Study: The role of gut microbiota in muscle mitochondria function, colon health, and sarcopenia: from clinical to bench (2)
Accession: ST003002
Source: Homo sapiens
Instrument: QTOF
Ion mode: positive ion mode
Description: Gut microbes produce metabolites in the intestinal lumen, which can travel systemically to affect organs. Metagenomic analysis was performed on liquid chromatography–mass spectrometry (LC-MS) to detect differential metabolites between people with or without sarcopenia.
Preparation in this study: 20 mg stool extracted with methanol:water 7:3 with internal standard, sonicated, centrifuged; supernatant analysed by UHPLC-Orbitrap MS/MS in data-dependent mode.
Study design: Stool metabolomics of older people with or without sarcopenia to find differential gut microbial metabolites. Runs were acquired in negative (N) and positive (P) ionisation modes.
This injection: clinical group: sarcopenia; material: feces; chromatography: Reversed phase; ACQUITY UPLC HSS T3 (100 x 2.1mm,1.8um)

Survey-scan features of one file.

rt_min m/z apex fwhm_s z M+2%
2.34 137.060 1.8e3 4 - -
2.35 193.102 3.5e3 3 1 -
2.36 210.129 8.2e3 3 1 -
2.36 192.095 6.4e3 4 - -
2.36 191.089 1.4e3 3 - -
2.38 261.131 4.3e4 2 1 1
2.38 239.149 2.2e4 3 1 -
2.38 188.070 6.4e3 4 1 -
2.38 205.097 4.4e3 3 1 -
2.38 256.175 2.6e3 3 - -
2.38 277.105 2.3e3 3 - -
2.39 231.170 3.3e3 3 1 -
2.39 234.116 1.4e3 4 - -
2.39 146.117 1.3e3 4 - -
2.43 200.047 1.4e4 3 1 25
2.43 154.042 8.6e3 3 1 26
2.46 271.081 2.8e3 3 - -
2.46 293.063 1.5e3 3 - -
2.48 181.072 3.1e3 3 - -
2.48 345.130 1.4e3 3 - -
2.54 183.100 1.1e3 5 - -
2.55 262.985 1.0e3 5 - -
2.57 265.155 1.8e3 4 1 -
2.57 209.079 1.5e3 6 - -
2.58 280.129 8.7e3 3 1 -
2.58 151.075 1.2e3 33 - -
2.61 319.136 2.9e3 2 - -
2.62 245.186 2.4e3 4 1 -
2.64 265.068 2.1e3 3 - -
2.67 305.157 4.3e4 2 1 1
2.67 300.202 2.2e4 2 1 -
2.67 283.175 1.5e4 2 1 -
2.67 321.130 2.9e3 2 - -
2.67 319.151 1.2e3 3 - -
2.68 248.114 7.2e3 3 1 -
2.69 213.073 2.0e3 3 - -
2.69 87.044 1.7e3 3 - -
2.72 254.139 1.1e3 3 - -
2.72 195.101 1.1e3 35 - -
2.76 114.092 6.1e3 3 - -
2.76 192.065 1.6e3 5 - -
2.77 245.186 3.3e3 3 1 -
2.77 211.095 1.5e3 39 - -
2.77 123.044 1.2e3 4 - -
2.77 174.055 1.0e3 4 - -
2.78 265.155 3.1e3 3 1 -
2.78 153.091 1.6e3 60 - -
2.78 169.086 1.4e3 35 - -
2.79 213.112 1.1e3 37 - -
2.80 253.105 1.1e3 22 - -
2.82 298.097 1.1e4 3 1 -
2.82 136.062 1.9e3 3 - -
2.82 310.147 1.2e3 3 1 -
2.83 196.097 1.4e3 3 - -
2.84 130.159 1.7e3 4 - -
2.85 295.165 4.6e3 3 1 -
2.85 293.149 1.3e3 3 - -
2.86 363.162 1.0e3 3 - -
2.87 247.144 2.0e4 3 1 -
2.87 188.070 5.6e3 3 1 -
2.88 365.157 2.6e3 3 - -
2.88 307.177 1.4e3 3 - -
2.89 344.228 3.2e4 2 1 -
2.89 349.183 2.3e4 2 1 -
2.89 327.201 6.4e3 2 1 -
2.91 470.228 7.4e3 3 1 4
2.93 160.076 2.2e3 3 - -
2.93 234.133 9.8e2 2 - -
2.99 195.088 1.0e4 3 1 -
3.00 245.186 2.2e3 3 - -
3.02 222.076 1.2e3 3 - -
3.03 113.096 2.6e3 4 - -
3.03 265.154 1.0e3 3 - -
3.03 95.085 9.7e2 8 - -
3.04 110.065 1.7e4 3 1 -
3.04 185.097 4.5e3 2 - -
3.04 82.071 2.9e3 3 - -
3.04 223.044 1.9e3 3 - -
3.04 229.074 1.1e3 3 - -
3.04 229.061 1.1e3 4 - -
3.08 388.254 3.6e4 2 1 2
3.08 393.209 2.0e4 2 1 -
3.08 231.113 3.7e3 3 1 -
3.08 371.227 2.7e3 3 1 -
3.08 409.183 2.3e3 2 - -
3.08 158.096 2.2e3 4 - -
3.09 127.006 1.8e3 3 - -
3.10 312.155 9.7e2 3 - -
3.11 295.079 1.0e3 2 - -
3.12 265.105 1.2e3 20 - -
3.12 99.044 9.7e2 50 - -
3.14 180.978 1.9e3 137 - -
3.15 280.154 3.2e3 3 - -
3.15 223.094 1.0e3 22 - -
3.16 95.049 1.1e3 9 - -
3.17 185.111 1.5e3 6 - -
3.21 225.111 1.8e3 22 - -
3.22 167.106 1.9e3 15 - -
3.22 207.101 1.7e3 15 1 -
3.23 267.120 1.1e3 21 - -
